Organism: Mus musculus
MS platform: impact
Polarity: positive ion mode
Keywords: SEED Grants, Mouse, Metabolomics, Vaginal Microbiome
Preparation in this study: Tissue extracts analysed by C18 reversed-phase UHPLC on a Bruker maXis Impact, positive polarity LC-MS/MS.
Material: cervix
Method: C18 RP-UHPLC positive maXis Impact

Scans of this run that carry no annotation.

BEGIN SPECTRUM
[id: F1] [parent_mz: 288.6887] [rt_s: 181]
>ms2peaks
	202.1057	100
	145.0487	70
	102.0912	36
	123.1156	25
	81.0692	10
	99.0440	10
	228.1216	9
	84.0821	8
	128.1063	6
	284.1811	6
	95.0845	6
	203.1033	5
	243.1474	5
	101.0265	5
END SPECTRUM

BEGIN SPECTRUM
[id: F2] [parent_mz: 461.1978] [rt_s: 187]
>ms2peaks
	461.1993	100
	459.1841	18
	129.1001	2
	102.0904	1
	115.0838	1
	269.0980	1
END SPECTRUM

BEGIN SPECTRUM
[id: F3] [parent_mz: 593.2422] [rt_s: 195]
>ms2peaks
	593.2415	100
	417.1825	6
	129.1000	3
	86.0969	3
	331.2115	2
END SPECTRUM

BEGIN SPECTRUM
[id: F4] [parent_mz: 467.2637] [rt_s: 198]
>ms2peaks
	467.2652	100
	382.2076	51
	383.2128	18
	297.1575	4
	465.2274	4
	84.0809	4
END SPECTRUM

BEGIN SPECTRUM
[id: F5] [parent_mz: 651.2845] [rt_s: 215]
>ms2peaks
	651.2806	100
	649.2686	25
	129.1021	5
	120.0774	3
	155.0731	3
END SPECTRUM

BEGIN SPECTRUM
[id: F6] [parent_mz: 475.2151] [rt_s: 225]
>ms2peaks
	475.2162	100
	102.0912	22
	473.2904	11
	123.1155	7
	403.1879	6
	202.1065	6
	473.1893	5
	426.2847	3
END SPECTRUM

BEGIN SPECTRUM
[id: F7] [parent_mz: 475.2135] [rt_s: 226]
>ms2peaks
	475.2141	100
	102.0903	29
	473.2853	17
	403.1922	15
	123.1160	14
	84.0799	6
	128.1086	5
	199.0947	4
	202.1074	4
	404.2018	4
	473.2118	3
END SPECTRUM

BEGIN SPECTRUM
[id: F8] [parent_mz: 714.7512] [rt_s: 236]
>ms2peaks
	129.1057	100
	260.1135	53
	187.1494	46
	86.0988	42
	84.0836	33
	136.0784	33
	104.0558	28
	102.0579	25
	110.0737	25
	149.0787	22
	215.1450	19
	186.1283	19
	120.0841	18
	70.0675	17
	84.0473	16
	373.2001	13
	101.0730	12
	201.1292	12
	661.4282	12
	242.1558	11
	157.1016	11
	300.1276	11
	203.0711	11
	243.0891	10
	261.1655	10
	244.0991	10
	197.1358	10
	72.0840	10
	304.1209	10
	401.1785	10
	214.1572	9
	261.1158	9
	661.9261	9
	243.1418	9
	130.1084	8
	383.1665	8
END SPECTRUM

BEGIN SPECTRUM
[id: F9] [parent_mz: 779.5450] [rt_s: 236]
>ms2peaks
	129.1051	100
	260.1128	88
	86.0993	40
	104.0564	35
	187.1493	32
	149.0774	31
	136.0788	30
	725.9496	29
	84.0834	28
	373.2033	25
	300.1261	23
	726.4558	22
	215.1438	20
	201.1310	19
	157.1014	18
	186.1284	18
	243.1406	18
	110.0729	16
	244.0975	16
	70.0678	15
	214.1567	15
	661.4249	14
	84.0467	14
	229.1240	13
	102.0585	13
	120.0826	13
	101.0735	13
	383.1664	13
	726.9587	13
	661.9341	12
	401.1765	12
	282.1177	12
	520.2756	12
	304.1194	11
	602.3645	10
	286.1122	10
END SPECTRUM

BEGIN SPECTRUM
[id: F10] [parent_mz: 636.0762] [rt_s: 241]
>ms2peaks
	136.0779	100
	120.0826	48
	446.2685	45
	248.1655	38
	110.0729	32
	147.1142	29
	622.3043	28
	86.0985	27
	102.0565	22
	493.2602	21
	337.2044	19
	309.1353	19
	252.1121	17
	129.1043	17
	195.0910	16
	349.2151	16
	173.0940	14
	465.2656	13
	509.2198	13
	181.1012	12
	379.1925	12
	130.0888	12
	201.0906	12
	422.2179	12
	380.1751	11
	623.3096	11
	137.0804	10
	282.1484	10
	365.1985	10
	269.1284	9
	84.0826	9
	428.2584	9
	84.0461	9
	171.1153	9
	258.1125	9
	129.0702	8
END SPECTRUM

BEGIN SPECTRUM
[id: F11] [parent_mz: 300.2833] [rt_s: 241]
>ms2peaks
	140.1458	100
	209.1548	75
	235.1697	70
	275.2033	28
	261.1859	21
	263.7383	18
	123.1194	17
	171.1288	14
	210.1542	11
	102.0937	7
	202.1140	7
	259.1720	7
	141.1465	6
	84.0829	5
	236.1740	5
	145.0552	5
	124.1154	5
	81.0728	5
	264.2394	4
	286.8958	4
END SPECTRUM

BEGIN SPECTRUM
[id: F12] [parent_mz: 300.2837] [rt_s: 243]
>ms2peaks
	140.1461	100
	235.1721	69
	209.1539	42
	275.2009	27
	171.1284	18
	263.7388	12
	58.0703	11
	123.1176	11
	261.1869	10
	141.1490	9
	236.1688	8
	216.1265	7
	259.1713	7
	127.0736	6
	205.1208	6
	248.9441	6
	210.1603	6
	124.1219	6
END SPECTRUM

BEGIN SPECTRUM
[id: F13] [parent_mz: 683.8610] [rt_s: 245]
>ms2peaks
	120.0828	100
	185.1683	48
	129.1043	34
	318.1732	20
	86.0988	18
	171.1136	17
	84.0834	15
	199.1101	14
	136.0781	10
	300.1607	10
	70.0683	9
	213.1643	9
	159.0951	9
	102.0573	9
	185.0954	9
	221.1180	8
	72.0831	6
	121.0835	6
	226.1228	5
	110.0751	5
	103.0557	5
	282.1534	5
	231.1027	5
	187.0772	5
	186.1737	5
	319.1780	4
	181.1039	4
	244.1329	4
	517.2338	4
	130.1069	4
	389.1346	4
	300.1986	4
	186.1277	4
	145.0612	4
	202.0883	4
	172.1151	4
END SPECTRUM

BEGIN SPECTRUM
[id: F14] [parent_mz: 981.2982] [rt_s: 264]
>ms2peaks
	302.1562	100
	465.2218	22
	129.1048	16
	136.0784	16
	303.1583	16
	237.1367	12
	155.0747	10
	86.0998	9
	466.2280	9
	350.2259	7
	201.0924	7
	159.0943	6
	70.0674	5
	120.0852	5
	238.1358	4
	187.1140	4
	205.1049	4
	166.0596	4
	304.1595	3
	173.0876	3
	84.0455	3
	233.1340	3
	186.1263	3
END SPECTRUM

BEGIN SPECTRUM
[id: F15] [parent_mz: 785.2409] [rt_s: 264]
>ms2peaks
	302.1552	100
	136.0772	64
	129.1042	33
	303.1588	29
	237.1366	24
	220.1128	13
	110.0741	13
	465.2205	12
	84.0829	12
	70.0676	11
	166.0629	10
	120.0824	10
	86.0969	9
	184.0774	9
	261.1277	9
	518.7919	8
	205.1038	7
	350.2228	7
	137.0808	7
	209.1447	7
	186.1270	7
	159.0933	6
	188.0743	6
	637.3401	6
	72.0829	6
	217.0855	6
	766.3968	6
	164.1200	6
	233.1341	6
	721.7275	5
	433.7332	5
	185.1688	5
	91.0558	5
	160.1017	5
	351.2213	4
	130.1071	4
END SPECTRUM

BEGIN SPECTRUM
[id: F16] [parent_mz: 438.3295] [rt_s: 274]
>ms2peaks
	338.2386	100
	438.3277	66
	298.2065	50
	339.2422	19
	195.1436	10
	299.2074	8
	85.0673	4
	340.2469	4
	151.1474	4
	123.1177	3
	364.2574	3
END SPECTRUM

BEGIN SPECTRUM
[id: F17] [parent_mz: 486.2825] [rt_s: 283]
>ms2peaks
	486.2807	100
	484.2673	17
	135.0689	7
	428.8591	7
	446.8703	3
END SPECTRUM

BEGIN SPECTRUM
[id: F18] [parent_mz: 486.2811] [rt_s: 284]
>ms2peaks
	486.2831	100
	484.2658	11
	135.0681	6
	446.8727	6
	428.8727	5
	368.8929	4
	134.0605	3
END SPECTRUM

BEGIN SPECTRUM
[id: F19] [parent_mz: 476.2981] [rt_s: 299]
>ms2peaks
	476.2965	100
	250.1830	20
	474.2846	7
END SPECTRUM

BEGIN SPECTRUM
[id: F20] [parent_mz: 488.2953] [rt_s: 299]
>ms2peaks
	488.2968	100
	486.2786	13
	446.8695	4
	485.2528	3
END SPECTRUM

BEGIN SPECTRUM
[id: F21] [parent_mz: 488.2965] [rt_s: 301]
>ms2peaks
	488.2972	100
	486.2870	9
	403.2467	5
	446.8714	3
	134.0608	3
	299.1836	3
END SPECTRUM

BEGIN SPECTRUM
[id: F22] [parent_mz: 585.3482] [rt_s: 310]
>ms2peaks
	216.1261	100
	371.2224	22
	585.3445	21
	123.1182	16
	159.0689	14
	202.1092	14
	217.1295	8
	176.0954	7
	115.0431	6
END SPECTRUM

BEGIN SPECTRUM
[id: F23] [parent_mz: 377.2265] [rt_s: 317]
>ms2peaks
	377.2265	100
	209.0607	7
	375.2102	5
	331.2186	3
	290.9023	3
END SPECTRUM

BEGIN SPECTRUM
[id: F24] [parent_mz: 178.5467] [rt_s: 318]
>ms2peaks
	152.0637	100
	153.0710	96
	70.9823	15
END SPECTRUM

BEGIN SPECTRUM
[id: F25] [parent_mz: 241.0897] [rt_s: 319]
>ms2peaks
	209.0630	100
	153.0719	27
	152.0641	18
	210.0665	12
	154.0753	3
	105.0351	2
END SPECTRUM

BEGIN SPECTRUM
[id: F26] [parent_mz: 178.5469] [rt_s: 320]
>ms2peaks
	152.0637	100
	153.0713	68
	169.0685	15
	105.0361	11
	155.0603	9
	70.9831	9
	88.9923	8
END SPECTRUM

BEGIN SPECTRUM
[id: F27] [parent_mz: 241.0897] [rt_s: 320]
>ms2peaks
	209.0628	100
	153.0721	31
	152.0643	16
	210.0658	11
	154.0748	3
	105.0343	3
END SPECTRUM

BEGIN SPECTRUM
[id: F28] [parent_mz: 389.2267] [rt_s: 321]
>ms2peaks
	389.2272	100
	229.1005	4
	306.9059	4
END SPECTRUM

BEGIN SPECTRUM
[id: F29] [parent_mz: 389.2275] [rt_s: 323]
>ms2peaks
	389.2274	100
	123.1191	2
END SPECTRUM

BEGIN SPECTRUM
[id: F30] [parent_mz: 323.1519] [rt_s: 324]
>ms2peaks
	209.1535	100
	323.1524	44
	321.2797	14
	210.1551	9
	139.0776	8
	251.1305	7
	127.0753	6
END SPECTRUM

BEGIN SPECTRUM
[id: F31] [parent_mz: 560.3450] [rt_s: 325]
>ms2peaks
	184.0762	100
	542.3334	42
	104.1096	33
	543.3392	10
	185.0786	7
	258.1143	4
	524.3241	3
	503.2336	3
END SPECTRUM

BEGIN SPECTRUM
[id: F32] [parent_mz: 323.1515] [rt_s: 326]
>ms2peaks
	209.1539	100
	323.1515	47
	251.1291	11
	321.2795	11
	210.1553	10
	127.0748	7
	139.0743	6
	209.1189	4
END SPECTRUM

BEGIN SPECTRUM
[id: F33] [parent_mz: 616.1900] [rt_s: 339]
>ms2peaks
	616.1883	100
	557.1735	29
	614.1936	9
	558.1766	5
	559.1812	2
	555.1737	2
	558.0627	1
	120.0821	1
	540.0129	1
END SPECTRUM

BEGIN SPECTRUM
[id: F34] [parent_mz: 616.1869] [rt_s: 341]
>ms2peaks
	616.1873	100
	557.1730	30
	558.1764	12
	614.1920	8
	559.1794	3
	555.1779	2
	543.1603	1
	556.1805	1
	557.1031	1
	498.1546	1
END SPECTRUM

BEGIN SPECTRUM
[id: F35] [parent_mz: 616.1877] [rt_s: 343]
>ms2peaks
	616.1875	100
	557.1735	27
	558.1757	11
	614.1915	7
	555.1775	2
	559.1786	2
	498.1615	1
	556.1786	1
	543.1566	1
END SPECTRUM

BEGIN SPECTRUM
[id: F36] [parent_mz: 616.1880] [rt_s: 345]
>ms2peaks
	616.1884	100
	557.1735	28
	558.1765	12
	614.1930	7
	555.1775	2
	559.1810	2
	498.1589	1
	556.1837	1
	543.1559	1
END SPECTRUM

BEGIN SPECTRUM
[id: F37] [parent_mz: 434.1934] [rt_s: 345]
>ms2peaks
	119.0875	100
	135.0827	52
	107.0871	17
	166.0419	16
	175.0466	12
	153.0337	12
	233.0790	11
	120.0913	11
	133.0676	7
	303.1248	7
	203.0258	7
	300.1170	6
	161.0141	5
	185.0145	5
	178.0594	5
	144.0278	5
	161.0991	5
	236.0932	5
	143.0030	5
	129.0566	4
	169.0537	4
	136.0860	4
	221.0368	4
	242.0838	3
	275.0495	3
	111.0447	3
	133.1037	3
	251.0636	3
	277.0769	3
	257.0371	3
	98.9776	3
	124.9936	2
	147.0681	2
	131.0192	2
	156.0464	2
	355.1117	2
END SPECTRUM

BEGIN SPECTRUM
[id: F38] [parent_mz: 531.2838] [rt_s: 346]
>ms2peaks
	119.0873	100
	133.0668	14
	120.0905	10
	263.1320	8
	135.0824	7
	111.0460	2
	91.0557	2
END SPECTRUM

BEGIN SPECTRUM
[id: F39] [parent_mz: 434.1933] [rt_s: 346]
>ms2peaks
	119.0874	100
	135.0826	47
	107.0873	17
	166.0418	12
	175.0471	12
	153.0336	12
	233.0795	11
	120.0902	9
	303.1246	7
	203.0249	7
	178.0591	6
	133.0670	6
	136.0859	6
	185.0149	5
	144.0281	5
	300.1182	5
	161.0148	4
	143.0034	4
	169.0548	4
	236.0914	4
	131.0197	4
	277.0786	3
	111.0452	3
	161.0991	3
	242.0854	3
	221.0362	3
	129.0559	3
	98.9767	3
	91.0562	3
	275.0479	2
	140.0257	2
	391.1139	2
	133.1034	2
	147.0673	2
	245.0981	2
	251.0635	2
END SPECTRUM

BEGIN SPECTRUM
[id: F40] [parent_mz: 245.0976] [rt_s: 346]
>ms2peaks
	107.0875	100
	135.0829	81
	119.0875	39
	123.0416	38
	132.0467	34
	91.0556	28
	98.9776	26
	128.9875	23
	110.9771	23
	146.9993	19
	116.9888	18
	105.0718	14
	173.0152	11
	119.0618	10
	133.0668	10
	155.0042	9
	114.0353	9
	133.1019	9
	227.0625	8
	124.9916	8
	136.0858	8
	84.9601	8
	169.0542	7
	108.0920	7
	158.9992	7
	140.9879	6
	142.0462	6
	134.9982	6
	105.0295	6
	136.9919	5
	181.0723	5
	165.0087	5
	111.0434	5
	149.0149	5
	156.0445	4
	177.0969	4
END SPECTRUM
